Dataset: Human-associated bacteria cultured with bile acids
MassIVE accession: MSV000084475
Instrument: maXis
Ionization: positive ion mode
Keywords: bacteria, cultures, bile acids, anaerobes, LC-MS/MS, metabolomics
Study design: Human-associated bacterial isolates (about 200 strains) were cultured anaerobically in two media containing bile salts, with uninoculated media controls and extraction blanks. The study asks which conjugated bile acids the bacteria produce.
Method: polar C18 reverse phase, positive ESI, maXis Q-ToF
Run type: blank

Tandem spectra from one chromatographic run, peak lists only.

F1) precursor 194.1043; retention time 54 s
84.940=7
107.031=100
109.944=5
123.947=5
135.028=75
136.032=13
141.960=5
154.931=4
160.888=4

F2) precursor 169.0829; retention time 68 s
80.926=10
84.940=100
86.937=11
92.877=4
96.061=16
96.989=5
97.955=5
109.057=6
113.946=4
122.930=8
126.065=7
136.031=7
152.036=6
160.887=6

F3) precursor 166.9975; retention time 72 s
84.939=100
85.941=6
93.041=11
93.055=15
95.042=9
102.952=7
103.036=13
120.062=23
121.023=7
139.985=6
149.951=4

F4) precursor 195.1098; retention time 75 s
77.021=5
82.046=7
89.038=6
98.041=10
107.030=58
108.033=13
120.936=5
134.900=6
135.028=100
136.027=5
139.962=6
163.016=7
185.923=6
186.922=7

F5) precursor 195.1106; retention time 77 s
77.016=8
79.034=11
98.040=8
107.031=35
125.064=6
135.028=100
136.034=15
148.099=6
160.016=5
164.935=6
169.918=7
174.967=9
184.963=9

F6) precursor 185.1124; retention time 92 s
84.940=23
88.911=16
97.950=100
101.929=8
113.946=13
114.931=9
118.904=12
118.926=11
119.925=10
129.951=8
131.960=12
140.963=12
148.964=9
150.949=11

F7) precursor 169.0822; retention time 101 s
84.940=100
88.888=4
98.042=12
102.950=9
105.012=11
122.042=10
126.974=7
145.905=6

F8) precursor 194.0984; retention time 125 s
98.043=9
103.989=8
107.031=59
107.934=10
108.035=9
116.967=9
131.957=8
132.883=9
134.930=9
135.027=100
136.029=17
150.946=8
179.017=17
181.001=11

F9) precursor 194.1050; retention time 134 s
77.019=6
105.053=7
106.973=7
107.032=53
114.938=7
135.027=100
137.025=9
144.930=6
150.077=6
160.894=8
160.991=6
186.921=6
192.125=7
194.106=14

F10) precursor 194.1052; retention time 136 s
76.000=4
107.032=68
108.034=7
131.957=6
135.030=100
136.031=14
142.989=5
168.912=4
176.962=4

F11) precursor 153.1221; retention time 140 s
78.979=10
84.941=15
85.021=11
86.975=25
88.973=8
92.880=18
96.069=12
98.064=9
113.075=10
115.928=11
118.905=8
125.092=11
127.071=9
153.124=100

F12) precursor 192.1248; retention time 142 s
96.916=10
98.042=11
103.992=12
105.051=19
106.053=12
107.032=53
133.049=9
134.055=16
135.028=100
141.056=10
160.109=10
161.917=9
161.945=11
186.838=9

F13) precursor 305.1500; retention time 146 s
84.061=12
84.939=26
93.957=7
98.966=6
145.008=9
156.065=6
175.028=9
188.907=10
209.917=8
218.903=6
223.899=7
229.038=6
236.868=6
305.149=100

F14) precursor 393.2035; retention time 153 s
90.981=9
93.022=10
158.910=11
180.073=8
232.918=10
245.083=11
248.100=13
256.120=10
271.906=9
276.920=10
298.926=10
300.897=10
302.909=8
393.204=100

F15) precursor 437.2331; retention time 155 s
100.076=8
116.053=7
138.054=7
188.017=7
232.917=7
237.917=7
238.916=7
254.809=7
321.143=9
330.325=8
354.821=11
367.896=9
374.850=7
437.230=100

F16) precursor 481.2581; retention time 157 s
83.037=11
84.939=13
86.077=10
115.986=10
159.078=12
182.981=12
345.085=10
350.839=10
352.151=9
359.950=10
379.838=10
395.972=10
463.782=9
481.259=100

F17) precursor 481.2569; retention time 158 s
81.012=9
83.958=9
166.046=8
212.933=10
221.012=8
266.902=9
326.924=10
330.921=13
338.901=8
346.804=10
396.229=7
410.182=9
414.860=10
481.258=100

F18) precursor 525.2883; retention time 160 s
114.049=7
120.066=6
175.110=7
184.096=9
201.115=10
243.927=9
262.011=7
280.975=7
310.863=7
326.940=6
362.871=7
368.955=8
377.194=6
525.283=100

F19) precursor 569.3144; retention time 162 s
120.060=9
211.093=9
225.090=8
236.914=10
249.077=8
257.160=11
269.127=8
285.996=9
322.236=8
424.079=10
478.755=8
528.330=8
547.242=9
569.315=100

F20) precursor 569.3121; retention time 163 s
85.043=14
86.076=14
111.066=12
181.042=12
195.108=15
248.128=12
251.059=12
313.087=14
411.971=14
433.851=13
480.265=12
515.267=11
550.346=13
569.315=100

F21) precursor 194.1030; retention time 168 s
91.033=8
95.038=7
98.047=13
107.031=87
118.938=8
119.031=8
132.914=8
135.028=100
136.036=15
137.023=11
151.922=7
152.879=7
165.842=7
178.939=7

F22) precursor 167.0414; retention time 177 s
84.939=100
98.961=6
99.927=7
119.041=9
120.064=15
121.021=6
122.978=5
128.933=6
132.997=15
133.993=7
138.953=6
148.062=6
149.035=6
151.082=7

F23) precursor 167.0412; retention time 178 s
78.930=6
81.016=6
84.940=100
85.935=5
86.939=7
102.952=15
107.031=6
123.079=5
128.934=6
132.941=5
137.968=6
149.030=9
151.007=11

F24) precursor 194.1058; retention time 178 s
85.924=6
97.952=6
107.030=65
118.998=6
132.027=7
135.028=100
136.028=6
143.958=7
150.109=7
154.991=10
165.085=5
170.948=8
174.913=7
188.959=6

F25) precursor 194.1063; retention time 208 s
78.021=5
84.940=5
85.918=5
97.951=5
105.054=6
107.031=48
132.069=8
133.045=5
135.028=100
135.073=5
136.029=13
192.126=6
194.107=6

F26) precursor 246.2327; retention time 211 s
102.073=7
103.079=9
106.068=14
120.067=12
132.950=11
157.903=6
158.911=6
190.121=7
213.914=7
227.066=6
228.224=33
229.223=9
243.054=8
246.232=100

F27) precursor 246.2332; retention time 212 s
85.081=2
88.057=15
98.043=2
102.072=9
106.068=12
115.944=2
170.181=3
182.975=2
184.192=3
185.140=3
200.936=2
202.205=6
228.221=26
246.233=100

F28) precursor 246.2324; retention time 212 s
85.080=3
88.057=39
89.058=5
102.073=11
105.966=3
106.068=18
109.083=3
120.064=4
200.193=3
200.932=3
202.211=4
228.224=20
229.227=4
246.233=100

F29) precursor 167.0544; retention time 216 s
81.939=13
84.941=100
102.957=10
103.034=16
120.066=22
120.960=9
121.015=10
132.998=11
143.035=7

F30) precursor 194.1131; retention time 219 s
77.018=6
98.041=6
107.031=33
108.036=6
116.979=5
119.000=4
120.945=5
126.061=5
135.028=100
136.033=14
149.091=6
